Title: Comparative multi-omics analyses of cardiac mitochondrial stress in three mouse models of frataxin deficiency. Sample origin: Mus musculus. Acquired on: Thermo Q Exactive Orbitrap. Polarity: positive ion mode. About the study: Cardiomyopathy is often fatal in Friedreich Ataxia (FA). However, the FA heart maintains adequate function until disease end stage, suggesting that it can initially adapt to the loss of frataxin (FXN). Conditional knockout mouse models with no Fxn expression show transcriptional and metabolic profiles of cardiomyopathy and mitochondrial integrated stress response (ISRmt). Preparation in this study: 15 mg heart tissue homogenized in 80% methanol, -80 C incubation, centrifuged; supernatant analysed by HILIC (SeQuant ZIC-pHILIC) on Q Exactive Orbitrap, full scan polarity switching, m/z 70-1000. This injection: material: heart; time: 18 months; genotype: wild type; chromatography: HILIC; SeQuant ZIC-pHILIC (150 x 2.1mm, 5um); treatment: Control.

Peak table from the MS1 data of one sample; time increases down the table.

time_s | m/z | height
166 | 258.242 | 4.2e4
166 | 81.043 | 3.3e4
166 | 182.092 | 3.2e4
166 | 212.068 | 2.7e4
166 | 685.389 | 2.7e4
166 | 281.089 | 2.6e4
168 | 386.289 | 1.5e5
168 | 378.071 | 6.6e4
168 | 204.105 | 4.1e4
168 | 139.086 | 4.0e4
168 | 272.131 | 2.8e4
169 | 79.029 | 1.8e5
169 | 189.073 | 1.5e5
169 | 328.247 | 3.3e4
169 | 541.347 | 2.8e4
169 | 262.110 | 2.6e4
170 | 204.057 | 1.1e5
170 | 134.081 | 7.4e4
170 | 249.108 | 5.3e4
170 | 233.149 | 5.0e4
170 | 338.217 | 3.0e4
170 | 272.104 | 2.9e4
171 | 314.232 | 4.2e5
171 | 173.078 | 2.5e5
171 | 384.274 | 1.5e5
171 | 227.175 | 8.9e4
171 | 271.090 | 7.5e4
171 | 110.060 | 5.2e4
171 | 359.134 | 5.1e4
171 | 379.085 | 4.6e4
171 | 159.076 | 4.1e4
171 | 173.128 | 3.9e4
171 | 246.206 | 3.7e4
171 | 227.127 | 2.7e4
173 | 238.110 | 1.4e5
173 | 317.189 | 5.3e4
173 | 345.238 | 5.3e4
173 | 316.196 | 3.9e4
173 | 269.159 | 3.6e4
173 | 415.156 | 3.3e4
173 | 291.141 | 2.9e4
173 | 143.118 | 2.6e4
174 | 111.091 | 1.2e5
174 | 279.170 | 7.0e4
174 | 143.081 | 7.0e4
174 | 302.232 | 5.9e4
174 | 142.086 | 5.2e4
174 | 353.229 | 2.5e4
175 | 245.186 | 2.4e5
175 | 348.274 | 9.6e4
175 | 312.216 | 9.2e4
175 | 89.060 | 8.1e4
175 | 133.086 | 7.2e4
175 | 264.232 | 6.8e4
175 | 169.133 | 6.7e4
175 | 189.052 | 6.4e4
175 | 352.245 | 5.2e4
175 | 112.076 | 4.2e4
175 | 161.092 | 3.8e4
175 | 376.223 | 3.1e4
175 | 298.186 | 2.9e4
175 | 174.112 | 2.7e4
177 | 342.238 | 1.2e5
177 | 302.243 | 1.1e5
177 | 237.105 | 1.0e5
177 | 198.185 | 9.0e4
177 | 531.309 | 8.6e4
177 | 180.174 | 8.1e4
177 | 120.055 | 7.2e4
177 | 498.288 | 6.9e4
177 | 318.191 | 5.7e4
177 | 298.201 | 5.6e4
177 | 187.107 | 5.4e4
177 | 300.216 | 4.9e4
177 | 356.242 | 4.7e4
177 | 300.199 | 3.9e4
177 | 374.227 | 3.7e4
177 | 333.162 | 3.6e4
177 | 445.290 | 3.6e4
177 | 137.107 | 3.4e4
177 | 219.174 | 3.4e4
177 | 231.124 | 3.3e4
177 | 309.205 | 2.9e4
177 | 262.074 | 2.9e4
177 | 272.170 | 2.8e4
177 | 132.077 | 2.8e4
178 | 286.201 | 3.6e5
178 | 155.118 | 2.8e5
178 | 274.164 | 2.3e5
178 | 127.086 | 1.9e5
178 | 538.280 | 1.2e5
178 | 516.298 | 1.1e5
178 | 480.277 | 9.2e4
178 | 350.163 | 8.0e4
178 | 190.144 | 6.6e4
178 | 131.118 | 5.8e4
178 | 403.170 | 5.7e4
178 | 263.142 | 4.4e4
178 | 131.081 | 3.7e4
178 | 250.216 | 3.6e4
178 | 261.121 | 3.4e4
178 | 265.154 | 3.2e4
178 | 206.139 | 3.2e4
178 | 321.136 | 2.9e4
178 | 157.097 | 2.6e4
178 | 183.113 | 2.5e4
179 | 274.201 | 1.6e5
179 | 239.139 | 8.3e4
179 | 330.227 | 7.6e4
179 | 141.102 | 7.0e4
179 | 274.183 | 6.9e4
179 | 248.163 | 6.6e4
179 | 307.120 | 6.5e4
179 | 560.262 | 5.8e4
179 | 322.220 | 5.0e4
179 | 284.185 | 3.7e4
179 | 213.113 | 2.8e4
181 | 125.071 | 4.2e5
181 | 253.100 | 2.9e5
181 | 165.113 | 1.2e5
181 | 230.175 | 7.3e4
181 | 212.164 | 5.5e4
181 | 200.085 | 4.2e4
181 | 490.285 | 3.4e4
181 | 252.158 | 3.3e4
183 | 128.953 | 2.7e5
183 | 144.927 | 4.4e4
185 | 101.071 | 2.2e5
185 | 208.154 | 1.4e5
185 | 158.190 | 2.5e4
186 | 231.170 | 5.1e4
186 | 300.092 | 3.0e4
187 | 296.098 | 3.1e4
187 | 89.071 | 2.9e4
190 | 345.103 | 3.4e4
190 | 446.259 | 2.7e4
191 | 218.969 | 3.5e4
193 | 124.058 | 3.2e5
193 | 328.222 | 3.1e4
194 | 97.076 | 1.6e5
195 | 79.021 | 1.7e5
195 | 123.050 | 5.2e4
197 | 211.119 | 4.4e4
198 | 120.065 | 4.0e4
201 | 124.052 | 9.1e4
201 | 202.170 | 2.9e4
202 | 144.065 | 4.8e4
202 | 159.113 | 4.3e4
203 | 136.062 | 3.6e5
203 | 393.297 | 5.3e4
203 | 79.041 | 2.5e4
205 | 246.187 | 4.9e4
205 | 119.060 | 4.2e4
205 | 208.872 | 3.2e4
206 | 161.092 | 9.6e4
206 | 247.901 | 4.4e4
206 | 249.899 | 3.9e4
206 | 202.190 | 3.6e4
206 | 206.875 | 3.5e4
206 | 164.082 | 3.4e4
207 | 123.051 | 8.8e4
209 | 124.052 | 8.8e4
210 | 138.066 | 1.3e5
211 | 218.175 | 8.7e4
213 | 170.092 | 1.0e5
213 | 123.061 | 4.5e4
213 | 127.050 | 2.6e4
214 | 175.048 | 9.6e4
215 | 153.066 | 4.2e5
215 | 154.050 | 5.9e4
215 | 202.190 | 3.5e4
217 | 177.066 | 5.0e4
217 | 280.227 | 2.6e4
217 | 236.201 | 2.5e4
218 | 303.199 | 1.5e5
218 | 133.076 | 5.6e4
218 | 154.086 | 3.6e4
221 | 126.128 | 2.9e5
222 | 150.058 | 1.1e5
223 | 185.954 | 3.1e4
226 | 167.093 | 1.4e5
230 | 148.097 | 2.5e5
230 | 130.086 | 1.8e5
233 | 123.079 | 6.1e4
233 | 86.023 | 3.2e4
233 | 288.191 | 2.6e4
237 | 222.185 | 2.3e5
238 | 252.109 | 2.9e4
241 | 208.064 | 3.8e4
242 | 250.093 | 3.7e5
242 | 193.108 | 7.6e4
244 | 107.967 | 1.4e5
249 | 140.082 | 4.2e4
249 | 123.941 | 3.3e4
252 | 148.993 | 8.5e4
253 | 258.170 | 7.2e4
256 | 266.211 | 6.3e4
259 | 207.124 | 5.0e4
259 | 281.970 | 3.8e4
260 | 209.173 | 4.9e4
